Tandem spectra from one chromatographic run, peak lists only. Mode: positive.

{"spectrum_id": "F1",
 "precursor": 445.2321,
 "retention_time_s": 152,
 "peak_mz": [105.0729, 119.0848, 121.0664, 145.0994, 159.0794, 167.1060, 193.0864, 217.1241, 229.1181, 247.1335, 248.1348, 265.1431, 266.1481, 267.1546],
 "int": [6, 4, 5, 5, 4, 4, 4, 4, 6, 27, 5, 100, 16, 5]}

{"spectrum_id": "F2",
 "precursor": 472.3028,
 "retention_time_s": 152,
 "peak_mz": [101.0565, 177.1129, 199.1222, 239.1429, 243.1290, 261.1313, 305.1579, 318.1220, 387.8417, 411.2218, 455.2479, 456.2510, 457.2566, 459.9168],
 "int": [8, 12, 9, 8, 13, 18, 11, 8, 9, 9, 100, 25, 12, 9]}

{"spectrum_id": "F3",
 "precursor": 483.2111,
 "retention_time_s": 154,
 "peak_mz": [116.0715, 137.0609, 138.0641, 171.1342, 201.1225, 217.0314, 223.0624, 233.1510, 267.1580, 340.1390, 402.2328, 403.4858, 423.2180, 471.1980],
 "int": [69, 100, 76, 40, 65, 48, 43, 40, 43, 41, 40, 55, 48, 50]}

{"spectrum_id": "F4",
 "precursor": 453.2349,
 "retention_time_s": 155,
 "peak_mz": [103.0570, 115.0956, 120.0819, 121.0774, 137.0591, 173.0898, 175.0340, 184.0590, 213.1215, 227.1100, 228.1118, 414.2312, 444.9841, 451.2132],
 "int": [29, 29, 36, 29, 37, 33, 32, 32, 33, 30, 30, 32, 42, 100]}

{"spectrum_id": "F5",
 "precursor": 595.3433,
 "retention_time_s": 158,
 "peak_mz": [129.1020, 159.0933, 200.1295, 215.1435, 230.0797, 251.1240, 281.1305, 301.1114, 315.1667, 343.1588, 366.1571, 536.2674, 571.3223, 593.1842],
 "int": [98, 100, 72, 76, 74, 63, 65, 76, 85, 63, 89, 67, 65, 70]}

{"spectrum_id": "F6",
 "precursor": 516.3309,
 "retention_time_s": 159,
 "peak_mz": [120.0832, 133.0845, 177.1128, 199.0966, 243.1355, 261.1353, 305.1613, 393.2135, 455.2456, 499.2752, 500.2757, 501.2827],
 "int": [5, 8, 5, 5, 8, 13, 6, 6, 5, 100, 29, 6]}

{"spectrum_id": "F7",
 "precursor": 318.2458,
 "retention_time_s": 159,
 "peak_mz": [99.0440, 107.0714, 142.9469, 143.0966, 147.0815, 181.1307, 190.9793, 199.1325, 200.1309, 225.1148, 237.0284, 245.1220, 265.1391, 299.1296],
 "int": [10, 9, 10, 9, 8, 8, 8, 100, 13, 9, 9, 9, 8, 14]}

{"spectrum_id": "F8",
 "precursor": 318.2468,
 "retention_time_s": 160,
 "peak_mz": [97.0647, 136.0716, 160.1332, 188.0616, 199.1328, 200.1352, 205.0985, 217.9609, 218.0490, 218.0754, 227.0681, 257.0835, 263.1647, 279.0810],
 "int": [10, 8, 11, 9, 100, 21, 20, 9, 8, 11, 8, 8, 8, 10]}

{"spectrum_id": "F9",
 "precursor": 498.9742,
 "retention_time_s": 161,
 "peak_mz": [132.1013, 203.1395, 223.1556, 237.1361, 304.1915, 455.2363, 492.9437, 496.2523, 496.7444, 497.2354],
 "int": [15, 5, 6, 10, 4, 5, 11, 5, 6, 100]}

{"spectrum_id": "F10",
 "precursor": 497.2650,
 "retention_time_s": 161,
 "peak_mz": [110.0689, 132.1022, 143.0943, 199.1104, 217.0753, 223.1532, 249.1145, 336.0046, 393.8555, 410.1584, 416.2407, 425.9015, 430.4966, 495.2401],
 "int": [86, 100, 35, 35, 37, 58, 35, 35, 37, 37, 37, 37, 39, 87]}

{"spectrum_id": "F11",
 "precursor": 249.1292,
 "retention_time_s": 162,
 "peak_mz": [117.0404, 139.0494, 151.0820, 157.0509, 159.0775, 161.0644, 188.0727, 189.0445, 203.0675, 203.0882, 204.0747, 216.0777, 221.0893, 233.0676],
 "int": [42, 57, 40, 55, 55, 42, 46, 55, 45, 77, 100, 89, 38, 60]}

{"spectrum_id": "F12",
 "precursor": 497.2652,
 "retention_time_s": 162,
 "peak_mz": [103.0509, 125.0250, 129.1037, 203.1448, 237.1510, 249.1140, 267.1566, 297.1502, 339.1316, 406.1220, 416.1354, 489.9251, 491.7844, 495.2443],
 "int": [28, 35, 28, 30, 27, 29, 39, 32, 32, 29, 30, 30, 27, 100]}

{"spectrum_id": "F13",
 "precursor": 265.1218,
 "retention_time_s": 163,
 "peak_mz": [115.0537, 116.0611, 128.0615, 129.0689, 141.0694, 144.0552, 157.0654, 173.0581, 187.0748, 189.0903, 204.0766, 237.1135, 249.1121, 250.1148],
 "int": [7, 9, 14, 11, 6, 7, 5, 5, 9, 7, 7, 8, 100, 17]}

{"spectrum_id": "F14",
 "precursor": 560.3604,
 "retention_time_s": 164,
 "peak_mz": [110.0731, 125.0606, 155.0730, 177.1120, 181.0503, 199.0569, 243.1164, 261.1337, 283.1732, 305.1586, 337.1064, 411.2314, 543.3008, 544.3025],
 "int": [7, 8, 6, 7, 16, 6, 7, 9, 7, 13, 13, 7, 100, 35]}

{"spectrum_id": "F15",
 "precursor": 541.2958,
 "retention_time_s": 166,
 "peak_mz": [125.0585, 133.0869, 137.0600, 162.8341, 163.0905, 181.0501, 214.1213, 250.9808, 305.1563, 417.2679, 485.2440, 498.4887, 507.4977, 520.2612],
 "int": [47, 33, 45, 32, 31, 100, 42, 31, 46, 32, 45, 44, 51, 33]}

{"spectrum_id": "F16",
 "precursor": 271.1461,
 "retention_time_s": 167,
 "peak_mz": [116.0682, 117.0384, 125.0362, 139.0518, 152.0611, 161.0640, 162.0612, 165.0743, 189.0447, 207.0599, 233.0673, 249.1102, 263.1390, 264.1349],
 "int": [94, 50, 44, 44, 50, 44, 50, 54, 58, 100, 100, 54, 58, 52]}

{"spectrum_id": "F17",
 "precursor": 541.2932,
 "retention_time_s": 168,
 "peak_mz": [110.0728, 129.0992, 131.0856, 135.0809, 140.1205, 181.0518, 265.1666, 333.0231, 337.1502, 343.1010, 350.1794, 507.5036, 539.1857, 539.2649],
 "int": [40, 42, 62, 40, 40, 58, 42, 42, 75, 49, 40, 52, 42, 100]}

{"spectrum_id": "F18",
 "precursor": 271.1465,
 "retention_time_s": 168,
 "peak_mz": [104.0342, 139.1127, 141.0941, 166.0925, 188.1054, 193.0346, 196.0851, 205.0951, 225.0565, 233.0679, 235.0767, 249.1216, 253.1144, 269.1963],
 "int": [55, 47, 47, 53, 59, 47, 59, 100, 57, 100, 49, 55, 47, 55]}

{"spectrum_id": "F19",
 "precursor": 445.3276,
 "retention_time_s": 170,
 "peak_mz": [185.1642, 201.1260, 213.1603, 215.1385, 233.1494, 234.1529, 296.1997, 314.2086, 315.2071, 332.2162, 427.2928, 428.2907],
 "int": [14, 5, 25, 6, 100, 11, 5, 20, 6, 5, 22, 7]}

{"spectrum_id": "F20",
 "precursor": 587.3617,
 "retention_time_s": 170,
 "peak_mz": [125.0590, 133.0864, 155.0717, 173.0788, 177.1102, 195.1242, 261.1324, 305.1570, 307.1428, 349.1875, 393.2105, 437.2459, 525.2990, 543.3009],
 "int": [27, 100, 66, 29, 31, 32, 37, 65, 29, 37, 33, 33, 28, 28]}

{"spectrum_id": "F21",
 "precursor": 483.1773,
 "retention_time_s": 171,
 "peak_mz": [138.0276, 151.0422, 153.0533, 155.0631, 181.0495, 182.0522, 183.0546, 199.0589, 207.0635, 231.0630, 249.0764, 283.0847, 325.0916, 343.1029],
 "int": [5, 5, 17, 6, 100, 13, 5, 9, 5, 17, 5, 8, 12, 10]}

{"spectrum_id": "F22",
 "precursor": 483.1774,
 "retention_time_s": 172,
 "peak_mz": [140.0484, 151.0390, 153.0526, 169.0476, 177.0546, 181.0495, 182.0524, 199.0553, 207.0610, 231.0653, 241.0682, 249.0731, 283.0838, 343.1021],
 "int": [5, 10, 9, 9, 5, 100, 21, 11, 6, 17, 13, 5, 6, 25]}

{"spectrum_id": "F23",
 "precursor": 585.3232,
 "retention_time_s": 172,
 "peak_mz": [112.9894, 137.0823, 213.0760, 213.1099, 259.1085, 293.1451, 307.1511, 320.1216, 361.7119, 486.2768, 490.2462, 523.0897, 570.7786, 575.6528],
 "int": [72, 67, 62, 62, 64, 100, 85, 67, 72, 74, 69, 67, 64, 69]}

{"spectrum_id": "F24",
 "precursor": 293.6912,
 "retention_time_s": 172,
 "peak_mz": [117.0684, 133.0872, 163.0262, 166.0847, 183.0811, 188.1029, 189.0426, 207.0515, 233.0686, 241.1601, 265.1697, 269.0167, 277.0987, 285.1618],
 "int": [27, 51, 35, 36, 26, 47, 31, 32, 40, 30, 29, 26, 33, 100]}

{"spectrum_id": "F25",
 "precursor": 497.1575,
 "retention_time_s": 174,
 "peak_mz": [108.0177, 125.0614, 140.0521, 153.0535, 171.0691, 181.0501, 182.0555, 199.0547, 273.2166, 297.1458, 298.1468, 325.0918, 343.1022, 444.2964],
 "int": [12, 11, 10, 14, 11, 100, 16, 13, 7, 10, 10, 22, 31, 8]}

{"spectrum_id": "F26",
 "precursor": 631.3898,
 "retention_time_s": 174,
 "peak_mz": [133.0840, 177.1096, 199.0923, 221.1334, 239.1513, 261.1341, 265.1605, 305.1560, 306.1602, 349.1864, 393.2132, 437.2392, 543.2994, 587.3258],
 "int": [100, 35, 41, 68, 50, 62, 90, 67, 34, 72, 80, 42, 45, 70]}

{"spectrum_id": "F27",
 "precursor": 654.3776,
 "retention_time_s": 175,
 "peak_mz": [124.9916, 129.1020, 137.0590, 253.1109, 260.0405, 267.1557, 337.1092, 369.2220, 390.1826, 445.1978, 613.1947, 641.9860, 651.3788, 652.2679],
 "int": [54, 72, 96, 57, 61, 100, 61, 65, 59, 72, 57, 59, 70, 74]}

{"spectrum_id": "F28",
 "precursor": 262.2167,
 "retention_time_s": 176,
 "peak_mz": [127.1103, 128.0576, 131.0878, 151.1112, 154.0762, 182.1051, 191.1430, 201.0793, 202.0823, 209.1511, 219.0909, 227.1634, 235.0629, 260.1502],
 "int": [7, 6, 5, 7, 12, 100, 7, 8, 6, 20, 9, 11, 7, 9]}

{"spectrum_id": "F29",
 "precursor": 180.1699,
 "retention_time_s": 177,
 "peak_mz": [101.0975, 107.0707, 108.0735, 119.0535, 126.0448, 128.0593, 153.0643, 154.0756, 160.0965, 163.0260, 163.1325, 164.1368, 165.1412, 175.0612],
 "int": [6, 58, 8, 13, 12, 7, 6, 34, 6, 11, 100, 21, 6, 5]}

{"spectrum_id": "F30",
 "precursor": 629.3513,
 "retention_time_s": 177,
 "peak_mz": [120.0783, 133.0863, 136.0763, 139.0564, 140.0569, 165.0660, 271.1307, 375.1866, 399.1843, 483.7223, 484.2098, 500.9260, 548.0022, 586.8354],
 "int": [70, 73, 73, 73, 70, 73, 73, 73, 70, 70, 73, 91, 97, 100]}

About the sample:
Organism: Homo sapiens
Mass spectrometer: maXis
Preparation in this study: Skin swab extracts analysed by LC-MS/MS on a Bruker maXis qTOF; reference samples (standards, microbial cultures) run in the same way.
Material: skin swab
Project: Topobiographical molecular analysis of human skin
